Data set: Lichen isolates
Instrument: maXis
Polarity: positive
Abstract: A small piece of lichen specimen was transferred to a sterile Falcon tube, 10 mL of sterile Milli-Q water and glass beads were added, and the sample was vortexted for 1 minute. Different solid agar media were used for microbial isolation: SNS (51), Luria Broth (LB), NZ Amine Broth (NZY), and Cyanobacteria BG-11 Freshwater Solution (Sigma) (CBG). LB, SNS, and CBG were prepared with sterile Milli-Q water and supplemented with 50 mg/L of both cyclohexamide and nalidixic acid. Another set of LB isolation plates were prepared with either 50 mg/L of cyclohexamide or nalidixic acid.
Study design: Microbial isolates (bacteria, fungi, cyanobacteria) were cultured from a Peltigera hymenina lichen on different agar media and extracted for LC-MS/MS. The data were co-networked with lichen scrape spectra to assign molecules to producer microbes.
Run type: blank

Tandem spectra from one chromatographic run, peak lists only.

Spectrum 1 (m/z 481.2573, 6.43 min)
    (185.0027 4)
    (192.9091 5)
    (276.0488 5)
    (287.0423 4)
    (298.9761 4)
    (374.0994 5)
    (417.2408 4)
    (425.9452 4)
    (426.3232 7)
    (435.3498 6)
    (442.8695 5)
    (452.9621 5)
    (456.3657 4)
    (481.2587 100)

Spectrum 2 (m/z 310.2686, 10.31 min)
    (114.8670 6)
    (180.9272 7)
    (221.8550 6)
    (239.0193 8)
    (251.0696 8)
    (253.9921 7)
    (257.9662 8)
    (258.9741 8)
    (259.7947 7)
    (269.9230 6)
    (271.2654 6)
    (295.2613 7)
    (303.9565 8)
    (310.2717 100)

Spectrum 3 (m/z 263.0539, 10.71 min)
    (123.1580 7)
    (123.9611 4)
    (138.0552 4)
    (156.9310 7)
    (163.0965 4)
    (169.2125 6)
    (170.9698 5)
    (182.7980 5)
    (186.1283 5)
    (187.0367 5)
    (189.9822 6)
    (196.9276 4)
    (207.0345 7)
    (208.0376 5)
    (209.0114 9)
    (209.0344 5)
    (216.1264 4)
    (223.0628 8)
    (223.8100 5)
    (224.0691 5)
    (225.0444 9)
    (226.0405 8)
    (227.0229 14)
    (241.9205 4)
    (246.9084 5)
    (250.8048 6)
    (260.8191 5)
    (261.1302 66)
    (263.0561 100)

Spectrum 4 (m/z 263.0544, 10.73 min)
    (85.0428 2)
    (120.8803 3)
    (121.0029 3)
    (121.9132 2)
    (129.0582 3)
    (133.0179 2)
    (133.0615 2)
    (154.9451 2)
    (168.9951 2)
    (177.7872 2)
    (178.9595 3)
    (183.9100 3)
    (186.0306 3)
    (192.0094 2)
    (198.9605 3)
    (200.1386 2)
    (201.9560 2)
    (207.0326 4)
    (211.0131 2)
    (211.9422 2)
    (217.7975 2)
    (220.0562 3)
    (223.0630 6)
    (224.0587 4)
    (225.0467 9)
    (226.0500 2)
    (228.0250 3)
    (243.9959 2)
    (245.2224 2)
    (261.1320 38)
    (263.0557 100)

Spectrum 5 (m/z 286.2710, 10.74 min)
    (64.9829 6)
    (100.0726 10)
    (103.0722 5)
    (111.1202 8)
    (113.0589 8)
    (117.8772 5)
    (118.0933 10)
    (177.1641 6)
    (189.2285 7)
    (199.2357 5)
    (202.9046 6)
    (209.8899 6)
    (217.8680 6)
    (225.1788 5)
    (228.8703 6)
    (239.7306 5)
    (239.7799 10)
    (247.2494 9)
    (255.8384 5)
    (268.1145 6)
    (268.2630 100)
    (269.2657 22)
    (284.2207 7)
    (286.2741 86)

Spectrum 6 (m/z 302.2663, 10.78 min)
    (53.0808 3)
    (83.9287 3)
    (92.9552 3)
    (94.9365 3)
    (99.1240 2)
    (102.0533 5)
    (108.0657 3)
    (116.0705 12)
    (117.0717 3)
    (126.1221 3)
    (127.9977 3)
    (159.1152 3)
    (162.0408 3)
    (169.1711 2)
    (180.7907 4)
    (199.0279 3)
    (209.2301 3)
    (212.9227 2)
    (218.9357 3)
    (219.1360 3)
    (223.9916 3)
    (224.0691 3)
    (224.2320 3)
    (238.2568 2)
    (245.9055 2)
    (247.3057 3)
    (253.9160 3)
    (258.0973 3)
    (278.1167 2)
    (280.8718 2)
    (283.9289 2)
    (284.6974 2)
    (284.9426 3)
    (285.9514 3)
    (300.1067 3)
    (302.2674 100)

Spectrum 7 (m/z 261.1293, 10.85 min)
    (63.9888 9)
    (83.0087 9)
    (134.9394 7)
    (152.9622 10)
    (170.9882 7)
    (197.1261 9)
    (212.9548 9)
    (213.8794 7)
    (223.0574 10)
    (225.0326 9)
    (226.9265 9)
    (230.0886 9)
    (259.0256 8)
    (261.1313 100)

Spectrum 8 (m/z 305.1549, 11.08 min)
    (84.0070 5)
    (116.0666 6)
    (119.9519 6)
    (126.0973 6)
    (126.9010 5)
    (152.9938 6)
    (156.0941 5)
    (165.0491 5)
    (174.8745 6)
    (194.9798 9)
    (226.8870 6)
    (231.1096 7)
    (242.8745 7)
    (243.9241 6)
    (245.9023 7)
    (252.8764 5)
    (258.8648 6)
    (263.9297 7)
    (274.7674 9)
    (275.9101 6)
    (278.9367 5)
    (280.8614 8)
    (280.8914 7)
    (281.9398 7)
    (283.8848 6)
    (285.1606 5)
    (303.2741 11)
    (305.1586 100)

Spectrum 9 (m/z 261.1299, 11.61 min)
    (83.9050 5)
    (96.9816 5)
    (126.8406 8)
    (127.9121 8)
    (141.9810 6)
    (148.9808 7)
    (150.9722 6)
    (171.9914 6)
    (193.9835 5)
    (203.9776 9)
    (205.0422 5)
    (208.0169 6)
    (214.0597 5)
    (215.0042 9)
    (261.1304 100)

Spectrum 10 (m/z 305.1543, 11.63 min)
    (77.0398 8)
    (107.9231 9)
    (126.9708 7)
    (158.0326 8)
    (172.1349 7)
    (192.2082 8)
    (220.9076 11)
    (223.1377 11)
    (225.9131 5)
    (241.0423 12)
    (245.8963 10)
    (257.0179 12)
    (257.0785 8)
    (262.8589 8)
    (263.2518 9)
    (266.1597 9)
    (276.1786 8)
    (280.8721 8)
    (294.3662 12)
    (298.9083 9)
    (303.0830 10)
    (305.1576 100)

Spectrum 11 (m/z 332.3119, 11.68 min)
    (150.0639 6)
    (169.0961 6)
    (172.1639 7)
    (213.8910 7)
    (265.9063 8)
    (267.0142 6)
    (274.1513 11)
    (283.0275 9)
    (284.2962 13)
    (285.8572 10)
    (288.8701 7)
    (289.6961 7)
    (292.1676 6)
    (300.7691 8)
    (304.8942 6)
    (307.8763 6)
    (329.6635 6)
    (330.2360 7)
    (332.3144 100)

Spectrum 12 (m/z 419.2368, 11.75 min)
    (127.0201 3)
    (173.0791 3)
    (245.0697 3)
    (263.0708 3)
    (284.1536 3)
    (301.1143 3)
    (304.7586 2)
    (313.2356 3)
    (317.1260 3)
    (319.1851 3)
    (344.9383 3)
    (348.1692 2)
    (349.8557 2)
    (350.8258 3)
    (359.1507 3)
    (359.8111 3)
    (393.9593 3)
    (398.2215 3)
    (400.2696 2)
    (407.4853 2)
    (416.3600 3)
    (417.2783 3)
    (419.2392 100)
